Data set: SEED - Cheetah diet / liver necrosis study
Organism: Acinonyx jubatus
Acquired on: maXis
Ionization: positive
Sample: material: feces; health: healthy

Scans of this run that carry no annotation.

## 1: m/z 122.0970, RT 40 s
77.039[58%]
78.043[4%]
79.055[38%]
95.050[26%]
103.054[73%]
104.058[9%]
105.045[26%]
105.070[100%]
106.074[13%]

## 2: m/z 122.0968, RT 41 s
77.039[56%]
78.042[6%]
79.055[38%]
95.050[23%]
103.055[65%]
104.058[7%]
105.045[21%]
105.070[100%]
106.073[9%]

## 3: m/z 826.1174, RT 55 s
188.071[35%]
189.075[4%]
205.098[16%]
622.030[100%]
623.031[16%]

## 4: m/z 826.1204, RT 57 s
188.070[35%]
205.097[18%]
622.029[100%]
623.033[15%]

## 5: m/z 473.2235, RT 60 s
70.067[6%]
102.058[5%]
110.073[4%]
116.071[15%]
154.099[5%]
155.082[5%]
189.126[5%]
195.078[68%]
196.080[11%]
213.088[4%]
223.072[100%]
224.072[14%]
232.146[4%]
294.146[12%]
322.136[7%]
323.144[4%]

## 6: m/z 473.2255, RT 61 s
116.071[20%]
155.082[4%]
161.071[5%]
189.124[5%]
195.077[57%]
196.079[10%]
223.072[100%]
224.075[15%]
294.145[14%]
322.138[9%]

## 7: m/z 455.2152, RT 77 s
133.075[4%]
161.073[4%]
166.049[6%]
195.077[61%]
196.080[7%]
223.071[100%]
224.075[11%]
260.140[4%]
294.145[12%]
322.144[5%]

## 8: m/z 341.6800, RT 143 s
83.060[5%]
86.097[25%]
102.054[5%]
110.072[100%]
111.076[9%]
127.088[5%]
141.068[5%]
141.103[4%]
156.077[4%]
176.080[9%]
207.087[5%]
221.105[9%]
235.082[6%]
249.096[6%]
252.110[8%]
253.094[14%]
267.108[6%]
288.110[6%]
306.121[16%]
324.130[9%]
325.131[4%]

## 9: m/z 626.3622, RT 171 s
397.208[5%]
541.010[10%]
622.030[5%]
623.031[100%]
624.034[29%]
626.364[14%]

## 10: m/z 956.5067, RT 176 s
187.108[24%]
228.138[8%]
255.111[8%]
273.123[18%]
286.138[14%]
300.154[12%]
328.188[18%]
329.191[9%]
354.177[7%]
372.196[9%]
385.209[15%]
399.225[38%]
400.227[12%]
441.207[16%]
459.221[42%]
468.245[8%]
470.297[14%]
498.292[35%]
499.298[8%]
527.280[7%]
543.272[9%]
583.278[9%]
626.346[24%]
627.352[8%]
642.343[10%]
654.304[8%]
683.375[14%]
684.368[8%]
752.397[28%]
753.395[16%]
770.405[89%]
771.401[20%]
772.408[11%]
938.490[11%]
939.485[7%]
956.504[100%]

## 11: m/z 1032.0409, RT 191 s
70.067[8%]
155.033[9%]
159.092[7%]
173.093[12%]
177.059[5%]
182.086[6%]
187.109[100%]
188.110[10%]
230.110[6%]
311.175[6%]
344.172[9%]
373.207[5%]
506.225[5%]
613.366[8%]

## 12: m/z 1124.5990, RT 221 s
215.140[56%]
216.144[15%]
424.260[4%]
425.276[57%]
426.284[14%]
430.189[5%]
442.198[5%]
487.219[7%]
524.345[5%]
566.219[6%]
567.202[7%]
584.239[15%]
585.232[5%]
601.260[15%]
637.315[5%]
638.389[5%]
648.262[5%]
655.308[5%]
665.288[8%]
666.285[12%]
672.328[8%]
682.316[13%]
683.299[65%]
684.306[17%]
685.304[6%]
700.326[100%]
701.329[33%]
702.329[7%]
797.381[12%]
811.401[4%]
893.441[6%]
910.464[37%]
911.476[15%]
912.458[8%]
1107.603[6%]
1124.598[93%]

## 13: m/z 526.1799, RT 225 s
369.180[7%]
387.186[12%]
405.197[8%]
423.211[4%]
485.154[53%]
486.157[12%]
487.157[4%]
503.164[100%]
504.167[22%]
505.165[9%]
521.178[6%]

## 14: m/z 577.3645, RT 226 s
72.083[8%]
86.098[26%]
147.113[8%]
151.040[67%]
157.098[14%]
167.082[10%]
171.110[6%]
179.072[15%]
185.094[22%]
185.165[73%]
186.168[17%]
187.145[5%]
197.127[5%]
199.180[9%]
201.124[16%]
213.160[100%]
214.163[17%]
227.178[14%]
229.120[8%]
244.131[6%]
262.140[24%]
263.142[5%]
280.165[10%]
281.171[5%]
298.179[10%]
326.242[51%]
327.246[13%]
337.193[6%]
355.198[16%]
365.212[11%]
432.243[24%]
433.254[9%]
440.290[8%]
468.278[11%]
503.170[5%]
545.334[15%]

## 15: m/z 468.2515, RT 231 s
110.072[7%]
120.081[19%]
126.023[5%]
156.078[6%]
188.073[5%]
233.168[9%]
271.148[5%]
285.163[26%]
343.166[18%]
344.172[100%]
345.178[25%]
468.248[14%]

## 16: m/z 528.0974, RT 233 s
248.098[4%]
255.066[32%]
256.069[6%]
274.040[71%]
275.044[4%]
277.048[100%]
278.052[11%]
283.044[55%]
293.014[6%]
311.025[10%]
329.036[13%]

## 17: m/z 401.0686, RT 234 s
85.028[4%]
161.135[5%]
199.075[4%]
255.066[100%]
256.069[15%]
274.039[38%]
283.045[28%]
293.012[18%]
311.023[27%]
312.025[7%]
329.035[48%]
330.036[11%]
347.043[5%]

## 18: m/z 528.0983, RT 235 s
248.095[5%]
255.067[14%]
266.106[8%]
274.040[22%]
277.049[100%]
278.052[8%]
283.046[16%]
329.033[6%]

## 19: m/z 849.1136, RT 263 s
271.061[68%]
272.063[15%]
309.006[18%]
327.020[24%]
328.024[4%]
345.028[32%]
346.031[4%]
363.039[56%]
364.043[10%]
444.031[8%]
464.290[12%]
465.290[8%]
579.060[100%]
580.061[33%]
581.066[12%]
597.070[62%]
598.075[18%]
599.067[4%]

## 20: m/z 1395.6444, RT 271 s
109.029[5%]
127.040[12%]
163.060[8%]
169.050[27%]
187.062[8%]
211.058[5%]
229.070[30%]
289.092[100%]
290.097[12%]
421.350[8%]
422.347[4%]
439.355[15%]
440.358[7%]
457.367[8%]
615.390[7%]

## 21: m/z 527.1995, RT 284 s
133.105[5%]
147.116[7%]
165.126[5%]
355.269[15%]
393.159[7%]
393.209[82%]
394.216[18%]
395.216[6%]
411.222[100%]
412.217[17%]
413.237[6%]
429.230[76%]
430.233[24%]
447.241[40%]
448.239[6%]
465.256[14%]
491.182[22%]
492.184[5%]
509.185[21%]
510.187[10%]
511.196[7%]
525.369[5%]
527.199[66%]

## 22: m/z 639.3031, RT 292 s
209.128[8%]
272.174[5%]
288.145[4%]
289.155[9%]
301.156[89%]
302.158[19%]
303.139[6%]
321.145[6%]
327.152[4%]
328.140[12%]
329.151[18%]
330.156[10%]
353.243[10%]
354.255[5%]
371.160[10%]
372.157[5%]
383.158[6%]
401.175[14%]
411.156[6%]
413.168[15%]
414.168[7%]
429.168[100%]
430.172[41%]
431.122[4%]
431.181[73%]
432.188[20%]
433.184[5%]
498.225[6%]
516.234[56%]
517.240[20%]
518.245[5%]
602.025[4%]
639.301[33%]

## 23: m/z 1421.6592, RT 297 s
109.028[26%]
139.039[4%]
141.020[7%]
169.050[100%]
170.054[10%]
211.062[8%]
271.080[25%]
331.103[67%]
332.108[10%]
421.347[13%]
422.350[6%]
439.357[16%]
440.367[4%]
457.367[19%]
458.373[7%]

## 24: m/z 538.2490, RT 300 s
241.192[3%]
502.189[3%]
502.233[11%]
503.235[6%]
520.242[21%]
521.243[5%]
538.252[100%]

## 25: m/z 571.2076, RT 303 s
446.126[11%]
447.132[100%]
448.138[46%]
449.140[13%]
571.209[22%]

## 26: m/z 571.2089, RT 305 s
431.109[5%]
446.128[9%]
447.131[100%]
448.137[39%]
449.143[10%]
571.209[19%]

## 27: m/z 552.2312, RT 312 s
95.087[5%]
135.117[5%]
149.133[5%]
161.132[6%]
163.149[4%]
175.149[8%]
189.165[6%]
195.139[6%]
201.164[5%]
215.182[7%]
221.152[6%]
247.169[6%]
321.257[5%]
339.267[10%]
357.279[100%]
358.281[15%]
395.226[35%]
396.231[12%]
413.236[65%]
414.242[16%]
431.247[26%]
432.251[6%]
493.193[66%]
494.196[17%]
495.193[5%]
511.205[61%]
512.208[19%]
513.205[6%]
529.213[34%]
530.217[13%]
547.229[4%]

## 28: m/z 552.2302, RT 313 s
109.103[4%]
135.118[6%]
149.132[4%]
161.136[7%]
163.148[7%]
175.149[5%]
201.165[5%]
215.180[8%]
221.156[5%]
229.198[5%]
243.209[5%]
275.200[6%]
339.268[10%]
357.280[85%]
358.284[24%]
395.227[69%]
396.228[18%]
397.279[4%]
399.118[4%]
413.238[99%]
414.241[20%]
431.248[35%]
432.253[10%]
449.256[8%]
493.193[75%]
494.198[27%]
495.194[8%]
511.204[100%]
512.207[27%]
513.207[8%]
529.214[88%]
530.216[21%]
531.219[8%]
547.228[20%]
548.228[7%]

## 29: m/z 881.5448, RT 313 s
355.264[100%]
356.267[25%]
357.279[54%]
358.284[12%]
373.274[73%]
374.278[18%]
375.283[7%]
391.282[4%]

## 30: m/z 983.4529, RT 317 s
163.156[6%]
357.281[21%]
397.271[100%]
398.279[20%]
413.233[6%]
511.206[12%]
517.217[11%]
529.212[21%]
530.212[6%]
787.524[10%]
789.564[7%]
885.486[47%]
886.480[24%]
887.487[14%]
888.489[7%]
981.489[12%]

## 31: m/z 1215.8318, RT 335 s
431.248[6%]
805.530[8%]
823.540[100%]
824.544[53%]
825.545[14%]
841.550[30%]
842.553[15%]
843.556[5%]
1215.832[18%]

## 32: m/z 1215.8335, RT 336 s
805.530[7%]
823.539[100%]
824.543[54%]
825.546[16%]
841.549[8%]
1215.831[5%]

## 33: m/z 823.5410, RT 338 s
309.260[7%]
355.263[5%]
357.277[8%]
373.271[6%]
391.282[7%]
413.265[10%]
429.240[42%]
430.245[37%]
431.246[14%]
432.250[7%]
433.244[4%]
435.247[22%]
436.343[12%]
447.243[18%]
448.245[4%]
449.258[8%]
465.252[43%]
466.255[7%]
467.273[6%]
605.907[4%]
624.375[12%]
624.876[16%]
625.373[10%]
625.879[4%]
626.375[5%]
632.357[9%]
632.856[9%]
633.357[5%]
805.529[14%]
806.526[4%]
819.520[9%]
820.511[26%]
821.448[6%]
821.523[100%]
823.537[46%]

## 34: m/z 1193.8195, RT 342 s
413.267[100%]
414.271[27%]
803.542[13%]
804.542[7%]

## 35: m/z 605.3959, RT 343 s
309.261[26%]
325.253[10%]
337.255[13%]
355.262[23%]
356.262[9%]
371.255[11%]
392.246[25%]
392.749[15%]
400.247[36%]
400.744[28%]
401.252[34%]
401.752[17%]
408.244[20%]
408.737[21%]
409.249[100%]
409.748[26%]
410.256[22%]
410.763[18%]
411.246[13%]
417.252[21%]
417.744[12%]
418.256[30%]
418.760[20%]
419.264[9%]
426.254[39%]
426.755[32%]
427.215[15%]
427.254[10%]
428.231[8%]
429.232[14%]
445.229[40%]
446.228[10%]
447.244[12%]
463.240[12%]
603.385[9%]
603.881[9%]

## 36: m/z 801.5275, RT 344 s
411.250[100%]
412.254[23%]
413.265[20%]
414.268[5%]

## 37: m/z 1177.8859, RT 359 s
339.269[7%]
357.280[100%]
358.283[31%]
375.290[22%]
376.293[6%]
785.593[19%]
786.596[10%]

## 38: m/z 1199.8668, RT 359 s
413.268[8%]
415.283[100%]
416.286[26%]
433.293[14%]
807.575[19%]
808.578[10%]

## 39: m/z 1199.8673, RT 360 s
413.267[16%]
414.271[5%]
415.282[100%]
416.286[27%]
417.289[4%]
433.293[14%]
807.574[20%]
808.578[11%]

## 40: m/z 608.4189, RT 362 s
215.182[4%]
221.155[5%]
247.169[6%]
261.186[4%]
275.202[5%]
321.260[5%]
339.265[6%]
355.262[8%]
357.280[100%]
358.282[32%]
359.284[4%]
373.273[4%]
401.252[6%]
402.256[8%]
403.264[4%]
410.257[18%]
410.760[7%]
411.265[8%]
411.768[7%]
412.266[4%]
413.236[6%]
429.232[31%]
430.236[7%]
431.247[22%]
432.251[4%]
447.242[36%]
448.246[13%]
449.258[27%]
450.262[7%]
465.254[10%]
467.268[9%]
